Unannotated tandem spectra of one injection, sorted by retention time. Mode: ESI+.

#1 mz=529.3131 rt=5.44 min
m/z (Th): 81.040,84.075,95.090,109.107,126.130,130.087,160.112,161.137,176.081,180.080,180.108,188.054,202.095,205.091,208.980,210.142,246.117,264.102,273.195,274.196,275.195,286.159,301.192,310.275,357.257,377.218,414.276,423.365,429.211,431.277,432.282,438.307,481.232,526.327,527.299,529.310
Abund: 7,8,8,8,25,7,34,8,7,9,9,8,9,10,7,8,7,7,100,33,10,8,19,8,7,8,8,7,9,15,8,7,11,8,37,59

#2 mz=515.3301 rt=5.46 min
m/z (Th): 98.070,104.111,109.070,116.077,120.084,121.106,142.940,145.113,177.061,179.095,184.082,191.105,195.098,196.106,214.034,257.136,285.124,299.133,311.171,358.100,365.233,367.155,393.123,394.135,395.235,413.235,413.317,431.245,431.321,449.252,467.263,495.296,497.313,512.321,513.332,515.331
Abund: 3,3,3,3,5,3,5,3,4,6,3,3,15,5,4,3,3,3,3,3,2,3,10,2,4,4,3,7,3,9,11,4,4,4,14,100

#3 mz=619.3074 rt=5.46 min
m/z (Th): 138.061,147.077,148.006,203.091,313.152,314.145,325.161,327.166,337.247,355.258,357.284,364.221,395.252,396.262,409.177,415.966,475.995,476.249,477.986,484.246,485.253,493.120,502.262,503.255,504.243,520.266,521.255,522.258,536.228,537.249,538.278,540.003,558.022,601.286,616.329,619.309
Abund: 7,6,53,7,7,8,6,6,13,7,6,9,28,15,8,6,12,14,25,33,7,8,39,8,8,50,7,26,8,6,11,32,16,6,6,100

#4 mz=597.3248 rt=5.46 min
m/z (Th): 97.070,126.023,157.101,165.096,180.104,181.108,183.117,199.146,208.061,209.135,210.091,211.092,213.162,227.143,227.178,228.103,228.147,229.150,238.085,239.085,241.196,253.194,256.094,257.100,295.239,319.243,320.246,323.174,337.251,338.251,351.166,352.156,367.177,462.267,463.269,464.265
Abund: 6,15,6,6,50,19,7,17,16,21,33,9,16,22,14,16,6,7,100,12,9,7,19,9,9,23,8,43,41,21,17,8,7,75,31,15

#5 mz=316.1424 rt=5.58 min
m/z (Th): 91.060,92.062,95.087,105.074,110.067,120.083,121.105,124.079,125.087,135.010,138.090,148.062,151.113,156.094,163.042,173.133,175.148,177.132,180.075,180.104,181.106,199.858,204.035,211.204,214.073,222.048,238.144,240.054,242.067,258.067,268.035,285.068,288.124,300.069,303.168,305.116
Abund: 3,4,5,5,4,3,3,10,3,3,4,6,3,4,3,4,4,4,7,100,12,3,5,4,6,8,4,32,15,25,5,3,4,3,3,4

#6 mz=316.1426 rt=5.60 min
m/z (Th): 96.086,120.084,124.080,134.099,136.115,162.091,180.103,181.107,196.066,204.034,206.049,214.082,222.043,224.062,240.052,241.053,242.071,258.067,272.085
Abund: 2,6,3,3,2,3,100,6,5,9,5,4,3,4,16,4,15,19,3

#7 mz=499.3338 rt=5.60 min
m/z (Th): 77.044,113.127,115.061,116.025,133.072,134.101,151.078,152.079,161.126,170.061,178.056,180.101,187.007,193.079,200.136,205.090,208.066,222.109,223.129,226.127,230.141,232.107,278.186,293.213,320.230,331.131,333.240,348.129,353.196,363.214,369.130,413.269,464.285,497.262,497.323,499.337
Abund: 7,6,6,7,7,6,12,8,7,8,7,27,6,8,6,8,8,6,11,8,7,8,7,6,9,7,15,8,11,9,7,11,7,7,13,100

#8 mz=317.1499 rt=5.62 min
m/z (Th): 109.107,121.094,124.080,138.095,147.121,180.102,181.107,196.067,204.035,206.047,214.075,222.043,224.059,240.054,241.055,242.069,243.073,258.065,259.061
Abund: 2,3,9,5,2,100,9,3,9,3,3,4,5,19,3,24,3,14,2

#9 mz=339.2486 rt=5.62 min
m/z (Th): 120.084,121.093,124.079,134.103,135.105,136.118,138.094,162.094,170.050,178.053,180.103,181.107,182.108,188.038,188.063,196.067,198.078,204.035,206.050,207.052,214.075,218.049,222.043,224.060,225.061,228.055,240.054,241.061,242.069,243.074,258.064,259.066,329.116,330.122,331.133
Abund: 8,6,3,4,2,2,11,4,4,4,100,20,3,3,2,3,3,9,13,2,9,3,6,20,3,3,26,2,35,5,15,3,2,2,3

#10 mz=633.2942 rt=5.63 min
m/z (Th): 121.104,173.135,177.055,180.102,279.232,303.166,305.198,329.120,331.130,347.127,349.142,350.153,360.128,361.148,365.137,366.135,367.157,368.156,377.133,379.160,401.139,403.149,426.137,436.721,454.202,508.209,509.217,510.225,520.288,534.219,536.236,537.234,631.289,631.385,631.424,633.297
Abund: 8,10,9,90,10,9,10,18,18,53,19,8,9,10,100,10,37,8,10,11,16,8,8,8,32,42,9,17,12,11,51,32,8,13,9,38

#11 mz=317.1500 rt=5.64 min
m/z (Th): 96.084,108.085,120.083,121.092,124.078,134.099,138.094,139.096,162.093,180.103,181.109,196.066,204.033,206.049,214.073,222.044,224.060,240.055,241.054,242.069,243.075,258.065
Abund: 2,2,5,3,6,2,3,2,2,100,8,3,6,5,3,3,6,20,3,29,3,15

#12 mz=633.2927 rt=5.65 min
m/z (Th): 138.095,148.007,180.104,262.184,303.174,313.153,329.114,331.130,335.125,343.130,347.124,348.128,349.144,350.135,359.129,365.138,366.140,367.152,368.157,377.136,385.139,401.132,403.143,454.192,456.215,502.257,506.190,508.207,509.209,510.219,511.235,520.271,536.230,537.235,631.276,633.296
Abund: 7,7,100,7,11,7,22,23,8,8,28,16,58,7,14,77,26,75,10,20,11,8,7,22,15,7,6,22,7,30,7,12,29,10,28,50

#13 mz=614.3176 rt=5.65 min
m/z (Th): 180.103,181.105,202.084,203.085,208.059,303.169,304.173,305.185,306.190,313.150,314.154,315.166,325.150,326.154,327.167,365.136,462.262,490.228,492.244,508.211,509.215,510.226,520.274
Abund: 67,6,17,2,4,44,9,9,2,100,14,26,69,10,11,4,3,6,3,5,2,4,2

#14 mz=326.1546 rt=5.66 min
m/z (Th): 82.071,106.059,119.086,120.087,124.082,126.090,147.089,159.122,169.111,171.116,177.126,180.103,181.107,191.049,204.033,206.051,224.057,237.081,240.025,240.053,241.053,242.066,243.070,243.149,247.073,250.950,253.108,258.064,271.115,271.201,277.088,303.173,319.097
Abund: 4,3,4,4,7,5,8,6,4,7,3,100,12,3,9,8,5,3,4,15,3,18,4,3,4,3,3,9,3,4,4,7,5

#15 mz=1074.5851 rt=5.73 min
m/z (Th): 116.074,185.061,243.945,244.129,245.134,263.133,264.144,287.172,295.233,303.176,357.213,358.219,428.245,456.251,462.236,463.245,523.339,525.310,541.329,552.322,569.328,570.338,571.348,577.303,578.299,663.927,688.393,716.405,717.391,718.383,812.462,831.460,832.470,959.511,960.542,1025.443
Abund: 3,2,2,100,20,8,3,4,3,4,14,5,5,3,7,4,2,4,3,3,11,3,3,10,6,3,3,12,5,4,3,14,12,7,4,2

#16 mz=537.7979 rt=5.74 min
m/z (Th): 102.088,107.093,116.077,147.080,151.080,175.139,177.008,189.132,201.164,205.129,211.140,220.941,229.142,244.130,245.134,259.100,263.131,265.189,268.216,315.184,349.292,353.196,357.212,363.139,371.207,385.274,412.212,415.319,458.335,466.255,484.265,500.131,516.263,535.268,535.346,536.290
Abund: 7,8,21,13,10,8,7,7,11,8,7,9,9,100,11,8,9,8,7,15,10,9,13,10,10,9,9,7,8,8,10,8,8,12,12,7

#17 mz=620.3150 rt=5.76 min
m/z (Th): 93.075,126.029,145.106,148.004,148.076,157.097,193.114,202.087,203.084,209.062,230.041,231.047,296.200,313.149,314.157,315.161,316.166,317.171,325.155,326.156,327.163,395.255,396.259,411.242,476.004,477.987,484.249,485.255,502.263,520.274,521.273,522.262,540.002,558.015,618.333,620.322
Abund: 5,4,5,17,6,5,4,26,11,5,100,10,4,29,11,18,8,5,6,5,10,8,5,6,8,17,15,7,10,11,5,6,46,14,9,35

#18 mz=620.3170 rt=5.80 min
m/z (Th): 109.109,148.006,175.043,202.087,218.096,230.043,231.043,279.231,307.116,313.152,314.153,315.169,325.153,327.168,337.234,351.952,355.278,367.178,373.966,392.212,393.973,395.257,413.268,413.977,414.258,455.126,455.996,476.005,477.991,484.247,502.253,520.280,538.269,540.004,618.326,620.317
Abund: 4,15,4,11,4,100,12,5,4,16,7,18,9,11,5,7,5,4,4,4,8,4,5,8,4,4,4,4,4,8,7,5,4,24,11,52

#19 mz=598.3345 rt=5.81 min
m/z (Th): 126.023,145.107,159.118,162.058,163.059,180.103,181.107,190.052,208.061,209.069,209.134,223.124,227.143,227.169,303.169,304.173,305.180,319.241,337.251,338.251,355.263,462.267,463.272
Abund: 3,3,3,66,10,100,17,41,40,6,2,2,4,2,10,4,2,4,9,3,3,8,3

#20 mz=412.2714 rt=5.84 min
m/z (Th): 107.090,109.107,121.104,135.081,135.121,147.116,149.135,159.120,161.133,175.149,185.132,189.129,201.164,209.155,211.149,219.173,221.155,229.160,237.159,241.190,247.169,249.181,275.200,322.258,339.267,340.264,357.277,358.280,359.280,366.228,369.174,377.163,392.320,409.260,410.263,412.269
Abund: 7,15,9,9,11,7,11,7,12,14,8,7,9,6,9,6,12,8,6,6,8,6,6,7,23,9,100,50,6,6,7,6,8,11,22,6

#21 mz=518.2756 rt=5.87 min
m/z (Th): 85.037,107.095,109.109,110.109,137.083,148.008,149.014,159.122,161.067,169.073,195.097,207.180,211.151,215.182,215.997,223.151,280.102,413.228,414.239,429.228,430.239,431.243,432.240,433.254,447.238,448.243,449.250,465.253,466.256,467.268,468.250,474.239,495.271,498.318,515.336,516.336
Abund: 7,9,6,8,9,12,7,13,6,7,7,7,7,7,7,6,7,25,20,43,21,53,19,7,100,37,48,85,49,45,7,7,7,8,18,8

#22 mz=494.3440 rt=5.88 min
m/z (Th): 85.034,95.088,111.053,123.047,124.051,137.061,144.104,147.049,149.060,149.101,159.117,163.079,165.096,166.158,177.096,179.115,184.076,193.123,251.167,295.093,305.246,306.254,315.234,333.242,334.246,351.249,357.244,373.271,399.242,417.253,435.273,436.282,447.235,463.222,465.249,494.344
Abund: 37,2,3,86,11,4,15,3,5,7,2,7,4,3,2,3,5,3,4,2,21,5,4,100,16,3,3,2,3,3,20,2,4,3,3,75

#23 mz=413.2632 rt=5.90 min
m/z (Th): 92.063,107.091,133.105,135.118,140.146,145.102,149.137,151.097,159.112,161.136,163.107,168.101,171.059,174.068,187.034,193.121,195.116,200.151,211.071,211.148,214.174,216.184,241.191,257.231,288.235,329.777,331.251,357.264,365.176,367.182,369.185,376.314,394.231,395.340,399.206,413.264
Abund: 3,8,7,8,3,5,6,4,3,5,4,3,3,3,3,4,4,4,3,3,3,4,3,3,3,4,3,6,3,3,3,4,3,3,3,100

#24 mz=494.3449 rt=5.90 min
m/z (Th): 85.034,86.101,123.047,123.120,124.053,131.090,133.101,136.129,144.107,149.061,149.098,151.081,163.079,163.115,178.037,179.110,184.075,197.136,205.161,223.161,287.165,289.187,305.244,315.236,333.241,334.244,351.251,357.242,381.316,399.199,413.265,429.170,435.273,447.259,449.265,494.346
Abund: 30,4,100,10,8,5,5,5,15,4,8,6,9,7,4,5,15,5,4,5,4,5,18,9,98,26,7,4,4,7,6,5,14,4,4,72

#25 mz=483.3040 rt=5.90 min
m/z (Th): 95.092,116.076,123.114,126.025,135.082,145.082,161.137,175.109,189.135,191.108,203.052,205.197,209.117,228.047,230.047,256.046,275.057,283.156,309.164,311.150,330.178,333.230,335.186,339.165,341.126,353.199,354.199,364.228,377.687,419.192,435.244,437.257,450.235,465.309,481.307,483.304
Abund: 6,6,4,4,4,5,5,6,6,8,9,4,12,6,4,11,5,4,4,5,5,5,5,4,5,4,4,5,5,4,5,11,4,5,5,100

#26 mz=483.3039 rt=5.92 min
m/z (Th): 107.090,109.104,115.046,147.116,149.098,150.102,151.076,152.045,159.122,176.115,189.128,203.051,208.109,209.117,210.119,228.048,229.053,256.041,274.052,274.109,285.122,331.210,333.135,333.237,336.186,341.128,353.200,363.171,376.212,381.207,419.296,435.243,447.242,466.287,481.288,483.301
Abund: 4,8,5,5,12,5,5,4,10,12,6,7,5,24,5,48,11,11,8,5,5,5,4,11,8,7,6,5,4,5,4,5,8,4,8,100

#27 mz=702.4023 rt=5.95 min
m/z (Th): 97.068,102.061,177.104,180.104,191.113,203.103,209.110,214.145,229.153,235.110,268.168,287.177,297.153,299.136,312.178,315.161,333.179,334.187,335.184,359.184,362.274,365.218,373.144,392.237,409.235,413.264,417.694,462.284,474.254,481.061,518.711,587.349,699.341,699.482,700.370,700.508
Abund: 5,6,5,8,5,5,6,5,7,5,5,12,6,7,5,8,100,10,10,5,5,6,9,6,5,6,5,7,10,7,5,8,7,9,5,5

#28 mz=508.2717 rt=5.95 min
m/z (Th): 86.009,93.072,107.095,109.069,120.095,131.088,135.118,138.133,144.087,145.032,145.106,149.100,151.077,152.085,153.132,161.102,173.059,177.062,177.124,183.091,191.112,199.149,205.039,205.123,210.962,221.125,243.104,245.156,265.101,282.136,316.055,363.100,401.179,413.258,416.166,506.229
Abund: 6,6,7,10,6,7,8,9,6,8,9,11,100,9,6,8,7,12,17,10,12,12,6,8,6,7,8,6,6,6,6,8,7,7,9,9

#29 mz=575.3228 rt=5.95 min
m/z (Th): 86.103,116.073,124.117,125.096,158.098,172.118,206.099,229.155,230.169,231.175,271.180,272.186,286.153,299.176,300.179,317.163,319.140,319.181,320.184,321.185,347.175,348.178,355.260,412.255,413.264
Abund: 2,5,4,3,8,14,6,7,2,3,100,18,3,25,10,2,2,21,3,3,7,5,3,3,2

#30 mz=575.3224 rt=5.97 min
m/z (Th): 116.074,124.117,135.119,158.098,172.116,206.102,229.157,230.159,271.180,272.185,299.173,300.177,319.183,320.184,347.179,348.184,412.262,413.263
Abund: 7,4,2,10,8,9,8,3,100,18,38,10,20,4,6,2,5,3

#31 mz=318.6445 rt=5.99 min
m/z (Th): 105.069,119.090,131.094,133.105,135.120,147.117,157.105,159.122,161.133,165.093,171.122,173.133,183.119,187.152,195.137,199.153,202.019,205.126,210.043,211.152,213.164,220.025,227.178,228.053,238.036,245.157,246.007,254.033,256.049,258.065,264.019,273.184,274.054,282.028,283.033,300.037
Abund: 3,3,3,12,4,13,5,5,3,10,5,4,5,5,4,8,11,4,8,3,5,4,5,15,14,6,22,10,30,3,29,3,3,100,11,23

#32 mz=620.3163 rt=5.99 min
m/z (Th): 162.059,190.054,208.062,230.043,231.044,355.259,356.266,413.265,414.270,453.058,539.999,620.318
Abund: 4,3,9,100,12,3,3,28,7,2,3,54

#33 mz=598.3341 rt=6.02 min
m/z (Th): 126.031,145.104,146.062,162.057,163.058,180.104,190.050,191.053,199.152,208.061,209.063,213.162,227.141,245.155,319.234,337.251,355.262,356.265,437.195,462.263,463.269
Abund: 2,3,14,100,8,14,54,11,4,83,11,2,3,5,2,5,40,13,3,7,2

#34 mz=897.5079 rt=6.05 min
m/z (Th): 111.122,134.021,182.043,192.070,197.118,208.063,209.067,299.248,306.268,322.213,355.263,373.290,423.177,437.189,438.200,439.199,481.302,482.297,483.195,483.241,483.307,484.312,485.245,485.320,493.195,512.380,535.230,620.333,622.312,636.305,655.316,661.238,678.197,686.364,691.174,782.765
Abund: 5,5,5,9,5,35,5,5,5,5,8,5,5,100,17,8,11,10,4,5,67,14,4,10,5,5,5,6,7,6,5,5,5,4,4,5

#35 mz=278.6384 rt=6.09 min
m/z (Th): 81.061,91.061,93.070,104.112,105.072,107.091,112.993,131.002,135.119,136.943,137.004,137.027,149.017,154.946,163.020,167.026,167.111,173.135,177.167,180.956,184.073,185.079,190.964,192.965,196.101,198.973,207.053,210.971,216.132,216.980,217.070,228.979,240.096,246.984,258.039,264.061
Abund: 5,10,4,34,5,11,14,13,6,5,5,5,9,11,10,15,5,5,5,10,100,5,22,6,5,16,5,7,4,36,8,17,19,9,10,5

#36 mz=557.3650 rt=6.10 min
m/z (Th): 107.053,109.108,116.073,132.086,148.007,154.161,159.119,184.075,188.146,189.149,200.138,205.125,222.078,255.042,282.027,301.161,301.224,302.229,306.282,317.170,329.223,330.237,335.150,345.207,351.180,353.674,361.189,373.126,375.927,396.152,415.143,417.963,419.164,442.300,555.249,555.336
Abund: 3,3,5,6,3,28,5,6,68,10,4,4,4,3,7,4,100,20,4,4,28,7,4,3,5,4,4,4,4,7,3,4,5,8,17,4

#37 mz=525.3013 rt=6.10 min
m/z (Th): 95.091,107.089,121.107,132.106,133.033,133.103,135.084,137.137,139.072,145.102,147.050,148.011,150.055,165.095,165.165,177.054,183.119,184.076,185.083,186.086,199.153,229.069,229.154,239.032,269.165,270.164,280.244,295.167,297.159,306.285,339.265,359.231,362.259,367.243,385.243,401.784
Abund: 5,5,7,3,3,4,4,5,5,4,3,4,4,7,3,5,4,100,10,5,3,4,4,4,25,4,3,3,7,3,4,4,3,3,3,4

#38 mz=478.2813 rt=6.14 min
m/z (Th): 94.073,95.090,105.074,107.088,110.111,124.115,131.085,141.073,145.104,146.067,147.114,149.098,158.097,158.991,159.102,175.112,176.110,177.091,183.115,190.166,207.098,271.178,272.179,285.242,299.123,301.031,304.261,306.279,307.280,317.186,419.202,432.253,445.225,449.259,461.302,476.337
Abund: 3,6,4,5,3,12,4,5,3,3,3,3,21,3,4,7,5,3,3,4,3,26,5,4,4,3,4,100,29,3,3,3,3,8,4,6

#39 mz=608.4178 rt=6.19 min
m/z (Th): 339.264,357.277,358.279,359.285,403.267,412.273,412.775,431.243,449.254,467.267,608.420
Abund: 6,100,26,3,2,4,2,3,8,9,6

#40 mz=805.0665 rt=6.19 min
m/z (Th): 357.276,358.281,375.288,410.324,411.327,415.279,416.283,433.290,434.294,608.418,608.920,609.423,609.924
Abund: 16,5,5,8,2,100,18,16,3,26,23,10,3

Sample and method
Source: Mus musculus
Instrument: maXis 4G
Study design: Mice were gavaged with vehicle or bile acids (glycocholic, taurocholic, a mix of novel phenylalanocholic, leucocholic and tyrosocholic acids, and PLT). Feces, blood and gut and liver tissues were sampled to follow bile acid metabolism and distribution.
Time: time point 3
Extract: methanol-water (7:3)
Material: feces
Treatment: vehicle
Data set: Bile acids gavage experiment
MassIVE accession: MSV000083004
